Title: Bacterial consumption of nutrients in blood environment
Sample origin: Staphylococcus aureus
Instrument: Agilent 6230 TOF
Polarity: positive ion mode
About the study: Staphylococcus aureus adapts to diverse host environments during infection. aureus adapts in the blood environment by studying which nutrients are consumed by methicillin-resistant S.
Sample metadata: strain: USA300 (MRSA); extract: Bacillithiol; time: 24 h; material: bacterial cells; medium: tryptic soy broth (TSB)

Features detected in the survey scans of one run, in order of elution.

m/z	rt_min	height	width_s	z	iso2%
849.720	10.19	1.2e4	12	1	-
507.227	10.19	1.2e4	51	-	-
448.260	10.19	1.0e4	70	-	-
113.107	10.19	1.0e4	42	-	-
350.333	10.19	1.0e4	60	-	-
399.202	10.19	8.8e3	66	-	-
624.337	10.19	8.1e3	6	-	-
413.328	10.19	7.8e3	59	-	-
957.346	10.19	7.5e3	65	1	-
668.369	10.19	7.4e3	52	-	-
403.210	10.19	7.1e3	40	-	-
1046.400	10.19	6.9e3	69	-	-
587.281	10.19	6.2e3	59	-	-
520.349	10.19	6.0e3	12	-	-
379.179	10.23	4.4e4	12	1	-
266.180	10.23	1.7e4	4	-	-
377.013	10.23	1.3e4	129	-	-
249.142	10.23	1.2e4	14	-	-
229.146	10.23	9.5e3	44	-	-
215.131	10.23	7.2e3	20	-	-
149.021	10.24	4.9e4	70	-	-
415.050	10.24	2.3e4	61	-	-
417.047	10.24	1.5e4	61	-	-
358.988	10.24	1.4e4	66	-	-
385.299	10.24	1.3e4	72	-	-
769.156	10.24	1.2e4	80	-	-
429.171	10.24	1.2e4	48	-	-
253.125	10.24	1.2e4	12	-	-
281.136	10.24	1.2e4	6	-	-
143.070	10.24	1.1e4	66	-	-
398.995	10.24	1.1e4	108	-	-
379.010	10.24	1.1e4	109	-	-
242.149	10.24	1.0e4	16	-	-
82.945	10.24	1.0e4	73	-	-
267.178	10.24	8.6e3	7	-	-
138.991	10.24	8.4e3	75	-	-
130.094	10.24	8.0e3	53	-	-
575.417	10.24	6.1e3	111	-	-
458.220	10.24	6.1e3	9	-	-
769.626	10.24	5.8e3	7	-	-
406.336	10.26	2.7e4	41	-	-
559.523	10.26	2.4e4	45	-	-
537.400	10.26	2.1e4	38	1	-
457.211	10.26	1.8e4	13	-	-
412.153	10.26	1.6e4	46	-	-
389.143	10.26	1.2e4	41	-	-
231.140	10.26	8.9e3	10	-	-
431.177	10.26	8.8e3	43	-	-
115.087	10.26	8.6e3	58	-	-
400.992	10.26	7.9e3	106	-	-
531.392	10.26	7.8e3	113	-	-
321.149	10.26	7.5e3	22	-	-
747.644	10.28	2.3e4	12	1	21
1153.826	10.28	2.2e4	14	1	29
185.119	10.28	1.7e4	68	-	-
356.107	10.28	1.1e4	11	-	-
193.101	10.28	9.2e3	70	-	-
182.018	10.28	7.9e3	71	-	-
582.295	10.28	6.7e3	9	-	-
215.133	10.28	6.4e3	10	-	-
560.310	10.28	6.2e3	7	-	-
393.299	10.28	5.9e3	18	-	-
144.174	10.28	5.8e3	64	-	-
341.127	10.29	3.3e4	8	1	-
80.948	10.29	2.9e4	138	-	-
128.108	10.29	1.4e4	150	-	-
121.975	10.29	1.3e4	75	-	-
577.425	10.29	1.1e4	13	2	-
194.123	10.31	3.2e4	64	-	-
147.074	10.31	2.8e4	71	-	-
673.324	10.31	1.3e4	74	-	-
882.376	10.31	9.7e3	73	-	-
212.144	10.31	9.4e3	18	-	-
769.308	10.31	7.1e3	42	-	-
356.198	10.33	5.1e4	12	1	-
545.514	10.33	4.4e4	18	1	11
180.020	10.33	2.0e4	137	-	-
217.115	10.33	2.0e4	13	-	-
729.577	10.33	1.3e4	12	1	-
144.138	10.33	1.2e4	16	-	-
929.714	10.33	1.0e4	10	1	-
753.536	10.33	6.6e3	8	-	-
225.102	10.34	2.7e4	11	-	-
443.341	10.34	2.4e4	113	-	-
441.221	10.34	7.7e3	18	-	-
322.194	10.34	6.4e3	7	-	-
397.219	10.34	6.3e3	8	-	-
497.231	10.34	6.1e3	9	-	-
440.208	10.36	2.7e4	9	-	-
255.096	10.36	1.5e4	8	-	-
452.231	10.36	1.5e4	10	-	-
163.004	10.36	1.5e4	138	-	-
220.150	10.36	8.7e3	17	-	-
679.580	10.36	7.8e3	11	-	-
455.173	10.36	6.1e3	6	-	-
762.615	10.38	2.0e4	9	1	-
740.633	10.38	1.9e4	9	1	-
149.129	10.38	1.4e4	16	-	-
781.659	10.38	8.4e3	12	1	-
395.178	10.38	6.3e3	9	-	-
